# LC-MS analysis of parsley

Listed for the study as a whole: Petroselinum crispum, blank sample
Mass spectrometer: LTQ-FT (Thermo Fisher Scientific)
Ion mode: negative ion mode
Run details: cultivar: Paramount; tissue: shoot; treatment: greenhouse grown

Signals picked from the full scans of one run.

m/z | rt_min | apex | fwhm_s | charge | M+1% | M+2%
715.0978 | 56.58 | 1.7e4 | 18 | - | - | -
581.6341 | 56.62 | 4.4e4 | 15 | - | - | -
123.0368 | 56.66 | 6.3e4 | 11 | - | - | -
1231.2632 | 56.66 | 5.1e4 | 20 | - | - | -
469.1361 | 56.66 | 4.1e4 | 25 | 1 | 25 | -
581.6093 | 56.66 | 3.6e4 | 13 | - | - | -
923.2627 | 56.66 | 3.6e4 | 15 | 2 | 106 | -
650.0323 | 56.66 | 2.9e4 | 13 | - | - | -
553.1728 | 56.66 | 2.8e4 | 21 | - | - | -
613.9333 | 56.66 | 2.7e4 | 15 | - | - | -
612.3784 | 56.66 | 2.5e4 | 25 | - | - | -
246.2796 | 56.66 | 2.3e4 | 17 | - | - | -
1231.4495 | 56.66 | 2.2e4 | 21 | 1 | 64 | -
425.1457 | 56.66 | 2.2e4 | 21 | - | - | -
615.0998 | 56.66 | 1.8e4 | 23 | - | - | -
1254.3342 | 56.66 | 1.7e4 | 20 | - | - | -
719.1838 | 56.70 | 7.7e4 | 17 | - | - | -
571.1830 | 56.70 | 4.4e4 | 23 | 1 | 34 | -
690.6388 | 56.70 | 3.1e4 | 20 | - | - | -
552.5156 | 56.70 | 2.7e4 | 21 | - | - | -
480.4401 | 56.70 | 2.6e4 | 19 | - | - | -
615.1089 | 56.70 | 2.1e4 | 23 | 1 | 31 | -
1233.4126 | 56.70 | 1.8e4 | 15 | - | - | -
442.0057 | 56.70 | 1.7e4 | 19 | - | - | -
1467.4219 | 56.73 | 5.5e4 | 15 | 2 | 134 | -
1263.3752 | 56.73 | 4.9e4 | 17 | 1 | 66 | 23
675.1939 | 56.73 | 4.2e4 | 15 | 1 | 37 | -
509.1826 | 56.73 | 3.9e4 | 21 | - | - | -
647.1985 | 56.73 | 3.3e4 | 17 | - | - | -
409.2859 | 56.73 | 2.7e4 | 23 | - | - | -
615.1180 | 56.73 | 2.5e4 | 23 | 1 | 33 | -
334.8719 | 56.73 | 2.5e4 | 15 | - | - | -
1236.3552 | 56.73 | 2.4e4 | 19 | - | - | -
615.2169 | 56.73 | 2.4e4 | 23 | - | - | -
1227.8105 | 56.73 | 2.3e4 | 20 | - | - | -
1231.1854 | 56.73 | 1.7e4 | 13 | - | - | -
1335.3617 | 56.77 | 9.1e4 | 17 | 1 | 79 | 35
427.1404 | 56.77 | 7.3e4 | 25 | 1 | 21 | -
1087.2705 | 56.77 | 5.9e4 | 16 | 1 | 53 | -
617.9890 | 56.77 | 2.7e4 | 23 | - | - | -
123.2376 | 56.77 | 2.1e4 | 21 | - | - | -
581.6024 | 56.80 | 7.4e4 | 14 | - | - | -
650.0240 | 56.80 | 5.6e4 | 20 | - | - | -
480.4539 | 56.80 | 3.6e4 | 29 | - | - | -
720.1868 | 56.80 | 3.5e4 | 21 | - | - | -
451.1253 | 56.80 | 2.8e4 | 25 | - | - | -
442.0181 | 56.80 | 2.7e4 | 29 | - | - | -
615.1227 | 56.80 | 2.3e4 | 23 | 1 | 37 | -
526.1913 | 56.80 | 1.9e4 | 17 | - | - | -
581.5731 | 56.80 | 1.8e4 | 8 | - | - | -
1438.4026 | 56.83 | 5.8e4 | 6 | 2 | 114 | -
1202.8347 | 56.83 | 4.2e4 | 8 | - | - | -
1233.2426 | 56.83 | 2.0e4 | 21 | - | - | -
1482.4049 | 56.86 | 7.4e4 | 8 | - | - | -
1175.2691 | 56.86 | 6.2e4 | 14 | - | - | -
1277.3187 | 56.86 | 3.7e4 | 14 | 1 | 46 | -
1017.3637 | 56.86 | 3.6e4 | 12 | 1 | 43 | -
1409.3794 | 56.86 | 3.0e4 | 8 | 2 | 150 | -
381.0662 | 56.86 | 2.4e4 | 16 | - | - | -
1452.3804 | 56.90 | 8.9e4 | 8 | 2 | 139 | -
1173.8124 | 56.90 | 3.7e4 | 10 | - | - | -
307.0825 | 56.90 | 2.7e4 | 27 | - | - | -
409.2767 | 56.90 | 2.6e4 | 27 | - | - | -
1380.3597 | 56.93 | 6.7e4 | 8 | 2 | 123 | -
471.1226 | 56.93 | 3.5e4 | 16 | - | - | -
381.0592 | 56.93 | 3.2e4 | 17 | - | - | -
334.8744 | 56.93 | 2.6e4 | 12 | - | - | -
1308.8386 | 56.93 | 2.4e4 | 12 | - | - | -
1173.1814 | 56.93 | 2.2e4 | 8 | - | - | -
163.0404 | 56.96 | 6.2e4 | 16 | - | - | -
1352.8407 | 56.96 | 5.9e4 | 15 | - | - | -
736.6934 | 56.96 | 5.8e4 | 18 | - | - | -
944.2716 | 56.96 | 4.9e4 | 16 | - | - | -
1144.2838 | 56.96 | 3.8e4 | 12 | 2 | 90 | -
557.0986 | 56.96 | 2.9e4 | 17 | - | - | -
502.2994 | 56.96 | 2.6e4 | 40 | - | - | -
1351.3363 | 57.00 | 8.0e4 | 13 | 2 | 146 | -
557.1063 | 57.00 | 6.5e4 | 8 | - | - | -
690.6655 | 57.00 | 5.9e4 | 12 | - | - | -
552.5332 | 57.00 | 5.2e4 | 21 | - | - | -
514.1350 | 57.00 | 4.5e4 | 14 | - | - | -
409.2888 | 57.00 | 4.3e4 | 18 | - | - | -
557.0935 | 57.00 | 2.6e4 | 27 | - | - | -
350.0968 | 57.00 | 2.5e4 | 31 | - | - | -
613.9388 | 57.00 | 2.3e4 | 14 | - | - | -
425.0300 | 57.00 | 1.9e4 | 12 | - | - | -
1117.1766 | 57.00 | 1.7e4 | 29 | - | - | -
526.2240 | 57.03 | 8.8e4 | 12 | - | - | -
650.0406 | 57.03 | 8.4e4 | 16 | - | - | -
613.9283 | 57.03 | 7.2e4 | 14 | - | - | -
480.4661 | 57.03 | 6.6e4 | 14 | - | - | -
1169.1889 | 57.03 | 5.4e4 | 10 | - | - | -
442.0311 | 57.03 | 4.4e4 | 20 | - | - | -
850.0462 | 57.03 | 4.3e4 | 29 | - | - | -
557.1623 | 57.03 | 2.9e4 | 27 | - | - | -
315.7352 | 57.03 | 2.2e4 | 17 | - | - | -
315.7315 | 57.03 | 2.1e4 | 43 | - | - | -
557.0897 | 57.03 | 2.0e4 | 29 | - | - | -
613.9514 | 57.03 | 1.9e4 | 14 | - | - | -
514.1258 | 57.03 | 1.8e4 | 27 | - | - | -
557.1814 | 57.03 | 1.7e4 | 23 | - | - | -
581.6225 | 57.06 | 9.0e4 | 34 | - | - | -
526.2317 | 57.06 | 8.4e4 | 9 | - | - | -
163.0399 | 57.06 | 6.5e4 | 31 | - | - | -
480.4720 | 57.06 | 6.1e4 | 16 | - | - | -
1115.1510 | 57.06 | 6.0e4 | 23 | - | - | -
1116.7729 | 57.06 | 5.8e4 | 23 | - | - | -
552.5426 | 57.06 | 4.9e4 | 29 | - | - | -
557.1512 | 57.06 | 4.6e4 | 31 | - | - | -
836.7017 | 57.06 | 4.4e4 | 31 | - | - | -
381.0683 | 57.06 | 2.9e4 | 17 | - | - | -
409.2948 | 57.06 | 2.8e4 | 25 | - | - | -
557.1665 | 57.06 | 2.5e4 | 31 | - | - | -
1124.5610 | 57.06 | 2.2e4 | 27 | - | - | -
1115.0585 | 57.06 | 2.2e4 | 23 | 3 | 151 | -
655.1069 | 57.06 | 2.1e4 | 31 | - | - | -
1115.0136 | 57.06 | 1.9e4 | 19 | 2 | 111 | -
557.1738 | 57.06 | 1.7e4 | 29 | - | - | -
557.0812 | 57.06 | 1.7e4 | 33 | - | - | -
1396.8477 | 57.10 | 7.1e4 | 21 | - | - | -
223.0614 | 57.10 | 6.4e4 | 15 | - | - | -
1115.3337 | 57.10 | 5.5e4 | 25 | 1 | 55 | 55
1120.2827 | 57.10 | 5.3e4 | 23 | - | - | -
470.1546 | 57.10 | 5.2e4 | 52 | - | - | -
442.0227 | 57.10 | 4.3e4 | 39 | - | - | -
356.4704 | 57.10 | 3.3e4 | 37 | - | - | -
513.1509 | 57.10 | 3.1e4 | 31 | 1 | 34 | -
554.8382 | 57.10 | 2.2e4 | 23 | - | - | -
394.6628 | 57.10 | 1.9e4 | 29 | - | - | -
557.0853 | 57.10 | 1.8e4 | 25 | - | - | -
650.0276 | 57.14 | 9.3e4 | 25 | - | - | -
526.2150 | 57.14 | 8.3e4 | 19 | - | - | -
480.4581 | 57.14 | 7.1e4 | 19 | - | - | -
613.9169 | 57.14 | 6.8e4 | 37 | - | - | -
736.6952 | 57.14 | 6.0e4 | 13 | - | - | -
690.6525 | 57.14 | 5.9e4 | 35 | - | - | -
409.2813 | 57.14 | 3.9e4 | 37 | - | - | -
480.4475 | 57.14 | 3.6e4 | 33 | - | - | -
1115.1336 | 57.14 | 3.5e4 | 23 | 1 | 47 | -
557.1590 | 57.14 | 2.8e4 | 29 | - | - | -
1114.2624 | 57.14 | 2.3e4 | 23 | - | - | -
1115.0431 | 57.14 | 2.1e4 | 21 | 3 | 161 | -
557.1700 | 57.14 | 2.0e4 | 27 | - | - | -
1115.4563 | 57.14 | 1.9e4 | 23 | 1 | 62 | -
1114.9254 | 57.14 | 1.7e4 | 21 | 2 | 132 | -
581.5924 | 57.18 | 6.5e4 | 19 | - | - | -
111.4281 | 57.18 | 4.5e4 | 31 | - | - | -
502.2962 | 57.18 | 3.5e4 | 19 | - | - | -
223.2622 | 57.18 | 3.1e4 | 15 | - | - | -
1394.2602 | 57.18 | 3.0e4 | 21 | 2 | 147 | -
356.4747 | 57.18 | 2.8e4 | 44 | - | - | -
920.8622 | 57.18 | 2.7e4 | 29 | - | - | -
442.0137 | 57.18 | 2.6e4 | 19 | - | - | -
1106.1193 | 57.18 | 2.6e4 | 23 | - | - | -
1106.1523 | 57.18 | 1.8e4 | 14 | - | - | -
836.1989 | 57.21 | 6.7e4 | 21 | 1 | 28 | -
650.0134 | 57.21 | 6.2e4 | 16 | - | - | -
552.5234 | 57.21 | 5.5e4 | 17 | - | - | -
581.5822 | 57.21 | 3.9e4 | 12 | - | - | -
649.9976 | 57.21 | 3.6e4 | 11 | - | - | -
480.4421 | 57.21 | 3.3e4 | 16 | - | - | -
1116.1553 | 57.21 | 3.2e4 | 23 | - | - | -
613.8892 | 57.21 | 3.1e4 | 12 | - | - | -
557.0961 | 57.21 | 2.8e4 | 12 | - | - | -
557.1549 | 57.21 | 2.8e4 | 31 | - | - | -
1115.3963 | 57.21 | 2.7e4 | 25 | - | - | -
920.8417 | 57.21 | 2.6e4 | 16 | - | - | -
1115.0741 | 57.21 | 2.3e4 | 27 | 3 | 112 | -
442.0078 | 57.21 | 2.2e4 | 18 | - | - | -
559.4399 | 57.21 | 2.0e4 | 29 | - | - | -
1115.0285 | 57.21 | 1.9e4 | 27 | 3 | 168 | -
381.0541 | 57.24 | 2.7e4 | 39 | - | - | -
334.8672 | 57.24 | 2.6e4 | 27 | - | - | -
425.0229 | 57.24 | 2.1e4 | 46 | - | - | -
613.9013 | 57.28 | 4.6e4 | 19 | - | - | -
736.6806 | 57.28 | 4.4e4 | 14 | - | - | -
690.6395 | 57.28 | 4.2e4 | 17 | - | - | -
552.5118 | 57.28 | 3.4e4 | 19 | - | - | -
739.2100 | 57.28 | 2.4e4 | 41 | - | - | -
1395.7666 | 57.28 | 2.0e4 | 17 | - | - | -
502.2843 | 57.28 | 1.7e4 | 18 | - | - | -
526.2026 | 57.31 | 5.9e4 | 25 | - | - | -
163.0402 | 57.31 | 5.9e4 | 27 | - | - | -
1440.8470 | 57.31 | 3.2e4 | 19 | - | - | -
1441.3489 | 57.31 | 2.0e4 | 16 | - | - | -
381.0443 | 57.31 | 1.7e4 | 19 | - | - | -
581.6098 | 57.35 | 4.2e4 | 16 | - | - | -
526.2226 | 57.35 | 4.0e4 | 14 | - | - | -
1169.1859 | 57.35 | 3.7e4 | 14 | 1 | 50 | 34
480.4648 | 57.35 | 2.6e4 | 14 | - | - | -
557.0968 | 57.35 | 2.1e4 | 8 | - | - | -
1168.1778 | 57.35 | 2.1e4 | 10 | - | - | -
442.0256 | 57.35 | 1.7e4 | 16 | - | - | -
1153.2222 | 57.38 | 3.3e4 | 16 | 1 | 60 | 33
1137.2484 | 57.38 | 3.3e4 | 12 | 1 | 68 | -
1187.3992 | 57.38 | 2.3e4 | 12 | 1 | 54 | -
1121.2792 | 57.38 | 2.3e4 | 48 | 1 | 41 | 20
1237.2884 | 57.38 | 1.8e4 | 32 | - | - | -
1277.3232 | 57.41 | 2.2e4 | 14 | 1 | 82 | -
675.1938 | 57.45 | 3.7e4 | 14 | 1 | 34 | -
526.2282 | 57.48 | 1.7e4 | 10 | - | - | -
1389.3753 | 57.51 | 2.5e4 | 16 | 1 | 89 | 41
619.2696 | 57.55 | 2.7e4 | 12 | 1 | 32 | -
787.2452 | 57.59 | 7.9e4 | 15 | 1 | 41 | 11
749.1936 | 57.62 | 2.0e4 | 17 | 1 | 42 | -
678.3071 | 57.62 | 2.0e4 | 13 | 1 | 32 | -
650.1443 | 57.69 | 5.0e4 | 79 | - | - | -
933.3187 | 57.69 | 4.3e4 | 13 | 1 | 49 | 17
979.3247 | 57.69 | 4.2e4 | 13 | 1 | 50 | 14
1189.2676 | 57.73 | 6.2e4 | 18 | 1 | 70 | 25
572.1355 | 57.77 | 6.9e4 | 18 | 2 | 52 | -
587.1409 | 57.77 | 3.4e4 | 27 | 1 | 28 | -
543.1513 | 57.81 | 1.8e4 | 23 | 1 | 24 | -
606.1548 | 57.85 | 3.7e4 | 83 | - | - | -
601.1565 | 57.89 | 2.2e4 | 19 | 2 | 76 | -
571.1460 | 57.89 | 1.9e4 | 19 | 1 | 22 | -
1247.3098 | 57.89 | 1.8e4 | 19 | 1 | 67 | 23
731.1823 | 58.01 | 2.9e4 | 14 | 1 | 34 | 8
855.2349 | 58.04 | 5.0e4 | 19 | 1 | 42 | 12
679.1517 | 58.04 | 2.1e4 | 83 | - | - | -
789.2613 | 58.16 | 1.8e4 | 17 | 1 | 53 | 13
833.2505 | 58.21 | 8.6e4 | 15 | 1 | 38 | 10
563.1409 | 58.21 | 3.0e4 | 115 | 1 | 27 | -
599.2513 | 58.29 | 5.1e4 | 17 | 1 | 35 | 6
861.2458 | 58.29 | 1.9e4 | 17 | 1 | 40 | 12
817.2553 | 58.45 | 4.8e4 | 17 | 1 | 40 | 10
895.3018 | 58.53 | 3.1e4 | 14 | 1 | 50 | 14
831.2137 | 58.53 | 2.5e4 | 22 | 1 | 39 | 9
933.4527 | 58.57 | 4.4e4 | 12 | 1 | 45 | 12
490.2273 | 58.61 | 1.8e4 | 17 | 1 | 23 | -
933.3183 | 58.73 | 8.5e4 | 14 | 1 | 46 | 15
1205.3350 | 58.73 | 4.2e4 | 14 | 1 | 60 | 23
357.1922 | 58.73 | 2.5e4 | 19 | 1 | 21 | -
661.2879 | 58.77 | 4.6e4 | 16 | 1 | 35 | 6
587.1410 | 58.80 | 2.2e4 | 23 | 1 | 29 | -
903.3080 | 58.88 | 3.4e4 | 24 | 1 | 46 | 14
857.2513 | 58.92 | 5.0e4 | 14 | 1 | 42 | 11
963.3288 | 58.92 | 3.3e4 | 14 | 1 | 51 | 17
1009.3344 | 58.92 | 2.6e4 | 14 | 1 | 53 | 19
674.2750 | 59.09 | 5.0e4 | 12 | 1 | 26 | 6
949.3128 | 59.09 | 1.8e4 | 15 | 1 | 52 | 21
669.3854 | 59.13 | 3.2e4 | 18 | 1 | 33 | 7
673.3074 | 59.17 | 3.0e4 | 18 | 1 | 30 | 6
557.1668 | 59.25 | 1.7e4 | 17 | - | - | -
1231.3503 | 59.29 | 2.8e4 | 76 | 1 | 60 | 28
779.1822 | 59.38 | 3.5e4 | 15 | 1 | 37 | 7
735.1922 | 59.38 | 1.8e4 | 15 | 1 | 42 | 9
1087.3082 | 59.50 | 3.3e4 | 111 | 1 | 57 | 23
755.3850 | 59.59 | 1.8e4 | 19 | 1 | 35 | -
763.2083 | 59.69 | 4.0e4 | 16 | 1 | 32 | 8
943.2664 | 59.77 | 3.5e4 | 34 | 1 | 63 | 17
1017.4396 | 59.82 | 1.9e4 | 15 | 1 | 50 | 18
937.3137 | 59.90 | 2.4e4 | 18 | 1 | 45 | 20
646.2805 | 59.90 | 1.9e4 | 15 | 1 | 28 | -
799.2456 | 59.90 | 1.9e4 | 21 | 1 | 44 | -
737.3593 | 60.16 | 4.7e4 | 13 | 1 | 31 | 8
925.4801 | 60.16 | 3.8e4 | 15 | 1 | 46 | 16
765.2241 | 60.20 | 2.5e4 | 18 | 1 | 43 | 9
857.2509 | 60.24 | 1.9e4 | 21 | 1 | 46 | 9
660.2957 | 60.74 | 2.2e4 | 14 | 1 | 28 | -
659.2720 | 60.74 | 1.7e4 | 19 | 1 | 36 | -
759.3076 | 60.87 | 1.8e4 | 16 | 1 | 40 | 11
933.3182 | 60.96 | 2.5e4 | 16 | 1 | 51 | 14
564.1561 | 61.01 | 2.3e4 | 30 | 1 | 25 | -
586.1511 | 61.01 | 1.9e4 | 30 | - | - | -
651.1353 | 61.24 | 3.0e4 | 17 | 1 | 30 | 7
933.3388 | 61.61 | 4.3e4 | 22 | 1 | 46 | 15
793.4364 | 61.79 | 8.6e4 | 14 | 1 | 44 | 10
839.4424 | 61.79 | 1.7e4 | 14 | 1 | 46 | 11
855.3853 | 61.93 | 9.3e4 | 14 | 1 | 35 | 10
809.3805 | 61.93 | 2.3e4 | 14 | 1 | 39 | 9
557.2603 | 62.40 | 4.9e4 | 17 | 1 | 27 | 4
1110.5156 | 62.68 | 5.0e4 | 17 | 1 | 58 | 18
242.1765 | 62.87 | 2.0e4 | 14 | 1 | 10 | -
269.0458 | 63.57 | 6.2e4 | 22 | 1 | 13 | -
761.2077 | 63.99 | 5.2e4 | 31 | 1 | 36 | 9
751.2599 | 64.04 | 1.9e4 | 23 | 1 | 43 | 12
795.2488 | 64.09 | 8.7e4 | 23 | 1 | 36 | 8
910.4375 | 64.23 | 2.5e4 | 14 | 1 | 37 | 12
703.1657 | 64.41 | 6.4e4 | 22 | 1 | 35 | 6
1114.5357 | 64.51 | 2.6e4 | 17 | 1 | 59 | 18
617.1662 | 64.69 | 2.3e4 | 20 | 1 | 29 | -
761.2073 | 64.98 | 3.1e4 | 23 | 1 | 43 | 10
363.1814 | 65.12 | 1.9e4 | 11 | 1 | 20 | -
883.4253 | 65.32 | 2.2e4 | 17 | 1 | 45 | 13
703.1656 | 65.41 | 5.0e4 | 26 | 1 | 37 | 7
647.3280 | 65.60 | 8.0e4 | 14 | 1 | 29 | 5
1114.5360 | 65.84 | 2.1e4 | 17 | 1 | 59 | 18
1025.4991 | 65.94 | 2.4e4 | 14 | 1 | 55 | 14
925.4363 | 66.18 | 2.8e4 | 18 | 1 | 43 | 13
859.2810 | 66.57 | 3.0e4 | 15 | 1 | 48 | 12
1032.4937 | 66.57 | 2.3e4 | 33 | 1 | 51 | -
1014.4831 | 66.62 | 6.9e4 | 27 | 1 | 51 | 13
693.3331 | 66.87 | 2.6e4 | 18 | 1 | 31 | 6
703.1658 | 67.07 | 1.9e4 | 21 | 1 | 36 | 9
926.4677 | 67.22 | 3.2e4 | 17 | 1 | 43 | 10
953.4305 | 67.36 | 4.2e4 | 17 | 1 | 48 | 13
803.4060 | 67.36 | 3.3e4 | 50 | 1 | 38 | 9
883.4165 | 67.70 | 3.3e4 | 17 | 1 | 39 | 13
632.3010 | 67.75 | 2.7e4 | 17 | 1 | 29 | 6
839.4359 | 67.89 | 2.3e4 | 15 | 1 | 40 | 11
1060.5257 | 68.48 | 1.8e4 | 30 | 1 | 58 | 17
899.4030 | 69.29 | 1.7e4 | 15 | 1 | 41 | 12
695.3487 | 69.34 | 3.5e4 | 18 | 1 | 31 | 6
952.4829 | 69.43 | 5.7e4 | 15 | 1 | 48 | 10
1030.5151 | 69.43 | 2.3e4 | 35 | 1 | 45 | 14
1060.5261 | 69.43 | 1.8e4 | 24 | 1 | 53 | 13
632.3007 | 70.12 | 3.7e4 | 18 | 1 | 27 | 5
613.3228 | 70.12 | 3.4e4 | 53 | 1 | 30 | 7
548.2434 | 70.42 | 7.5e4 | 17 | 1 | 25 | 3
1030.5151 | 70.42 | 1.9e4 | 35 | 1 | 46 | 15
952.4830 | 70.71 | 4.5e4 | 17 | 1 | 51 | 11
646.3161 | 70.80 | 8.5e4 | 17 | 1 | 33 | 5
289.1083 | 71.00 | 2.5e4 | 35 | 1 | 15 | -
923.3118 | 71.63 | 5.5e4 | 21 | 1 | 53 | 15
423.2519 | 72.07 | 1.8e4 | 214 | 1 | 23 | -
397.1355 | 72.16 | 3.0e4 | 17 | 1 | 12 | -
711.3364 | 72.16 | 2.4e4 | 17 | 1 | 31 | 31
507.2966 | 73.36 | 4.3e4 | 18 | 1 | 24 | -
1017.5628 | 73.36 | 2.9e4 | 13 | 1 | 52 | 15
249.1863 | 73.36 | 1.8e4 | 21 | 1 | 18 | -
521.2524 | 73.36 | 1.7e4 | 20 | 1 | 26 | 26
737.3528 | 73.49 | 9.1e4 | 17 | 1 | 47 | 10
675.3590 | 73.53 | 5.1e4 | 18 | 1 | 30 | 8
503.1498 | 73.70 | 6.6e4 | 24 | 1 | 42 | 8
1060.2159 | 73.70 | 3.5e4 | 16 | 1 | 66 | 22
474.2625 | 73.81 | 2.3e4 | 19 | 1 | 25 | -
221.1548 | 74.05 | 1.8e4 | 9 | - | - | -
220.1465 | 74.16 | 2.2e4 | 14 | - | - | -
236.1056 | 74.20 | 7.9e4 | 14 | 1 | 16 | -
221.1548 | 74.24 | 6.4e4 | 14 | 1 | 14 | -
609.3406 | 74.24 | 2.1e4 | 19 | 1 | 46 | 8
625.3143 | 74.24 | 1.8e4 | 17 | 1 | 40 | 9
236.1057 | 74.28 | 8.2e4 | 23 | 1 | 15 | -
220.1471 | 74.28 | 4.2e4 | 23 | 1 | 12 | -
220.1474 | 74.40 | 2.5e4 | 19 | 1 | 19 | -
779.4569 | 74.44 | 2.2e4 | 19 | 1 | 48 | -
531.2810 | 74.51 | 5.1e4 | 17 | 1 | 26 | 3
562.3148 | 75.46 | 5.7e4 | 20 | 1 | 24 | 3
964.4468 | 75.55 | 2.1e4 | 20 | 1 | 55 | 14
833.4428 | 76.20 | 7.2e4 | 20 | 1 | 38 | 9
641.3543 | 76.20 | 7.0e4 | 62 | 1 | 32 | 6
502.2943 | 76.68 | 2.0e4 | 20 | 1 | 27 | -
713.2592 | 76.87 | 7.7e4 | 17 | 1 | 39 | 8
505.2805 | 77.37 | 8.0e4 | 27 | 1 | 26 | 3
1467.4055 | 77.51 | 2.7e4 | 18 | 3 | 235 | -
723.3797 | 77.96 | 4.3e4 | 20 | 1 | 32 | 7
533.2965 | 78.06 | 8.5e4 | 20 | 1 | 25 | 2
487.2915 | 78.06 | 1.7e4 | 23 | 1 | 28 | -
279.2332 | 78.38 | 3.5e4 | 19 | 1 | 16 | -
433.2598 | 79.14 | 2.1e4 | 18 | 1 | 25 | -
689.3519 | 79.49 | 1.7e4 | 22 | 1 | 36 | 29
397.1355 | 79.53 | 2.7e4 | 22 | 1 | 12 | -
1353.7644 | 79.53 | 1.8e4 | 17 | 1 | 73 | 29
1130.6602 | 79.62 | 6.6e4 | 16 | 1 | 52 | 19
953.5631 | 79.71 | 3.9e4 | 17 | 1 | 47 | 11
279.2333 | 79.71 | 2.3e4 | 22 | 1 | 17 | -
853.4217 | 80.09 | 3.9e4 | 18 | 1 | 42 | 11
483.2731 | 80.19 | 2.6e4 | 115 | 1 | 22 | -
504.3099 | 80.59 | 5.1e4 | 23 | 1 | 21 | 2
513.3070 | 81.16 | 7.1e4 | 23 | 1 | 27 | 3
277.2176 | 81.16 | 2.3e4 | 23 | 1 | 16 | -
653.3751 | 81.40 | 6.8e4 | 23 | 1 | 29 | 6
1083.6631 | 82.02 | 6.6e4 | 16 | 1 | 54 | 15
559.3125 | 82.36 | 4.3e4 | 21 | 1 | 24 | -
709.2279 | 82.41 | 8.2e4 | 18 | 1 | 37 | 8
655.3697 | 82.85 | 2.5e4 | 21 | 1 | 38 | 5
863.4943 | 83.15 | 3.1e4 | 19 | 1 | 56 | 15
371.2230 | 83.34 | 2.4e4 | 20 | 1 | 24 | -
255.2332 | 83.47 | 2.1e4 | 10 | 1 | 20 | -
905.5623 | 83.60 | 5.6e4 | 18 | 1 | 44 | 10
741.4055 | 84.77 | 4.0e4 | 21 | 1 | 35 | 8
695.4007 | 84.77 | 3.8e4 | 24 | 1 | 34 | 8
540.3309 | 84.97 | 1.7e4 | 27 | 1 | 27 | 3
841.4944 | 85.59 | 3.6e4 | 25 | 1 | 41 | 10
795.4894 | 85.59 | 2.1e4 | 28 | 1 | 46 | 11
478.2941 | 86.00 | 4.1e4 | 37 | 1 | 21 | 2
773.4321 | 86.10 | 4.5e4 | 30 | 1 | 36 | 8
695.4009 | 86.10 | 2.3e4 | 30 | 1 | 37 | 7
515.3228 | 86.25 | 2.0e4 | 21 | 1 | 25 | 4
561.3279 | 86.30 | 8.1e4 | 24 | 1 | 27 | 4
674.4041 | 86.30 | 1.7e4 | 24 | 1 | 32 | 6
681.3853 | 86.50 | 4.3e4 | 21 | 1 | 33 | 6
1035.6621 | 87.04 | 5.8e4 | 22 | 1 | 49 | 14
1088.7949 | 87.45 | 3.0e4 | 11 | 1 | 73 | 26
804.5056 | 87.50 | 1.9e4 | 11 | 1 | 44 | 8
566.3462 | 87.85 | 5.0e4 | 30 | 1 | 23 | 3
685.3801 | 89.36 | 4.3e4 | 24 | 1 | 35 | 7
459.2754 | 89.61 | 1.9e4 | 27 | 1 | 27 | 5
785.4323 | 89.72 | 1.8e4 | 67 | 1 | 41 | 10
566.3462 | 89.87 | 7.3e4 | 42 | 1 | 27 | 3
483.2731 | 90.87 | 2.0e4 | 157 | - | - | -
753.4062 | 91.18 | 2.4e4 | 21 | 1 | 36 | 9
869.4889 | 92.03 | 9.3e4 | 57 | 1 | 46 | 12
711.3960 | 92.52 | 2.8e4 | 21 | 1 | 38 | 8
927.4957 | 92.72 | 2.1e4 | 48 | 1 | 47 | 14
1088.7944 | 93.52 | 3.2e4 | 9 | 1 | 79 | -
804.5056 | 93.52 | 2.2e4 | 12 | 1 | 46 | -
757.4369 | 94.17 | 8.0e4 | 33 | 1 | 38 | 7
447.2242 | 95.30 | 2.7e4 | 34 | 1 | 20 | -
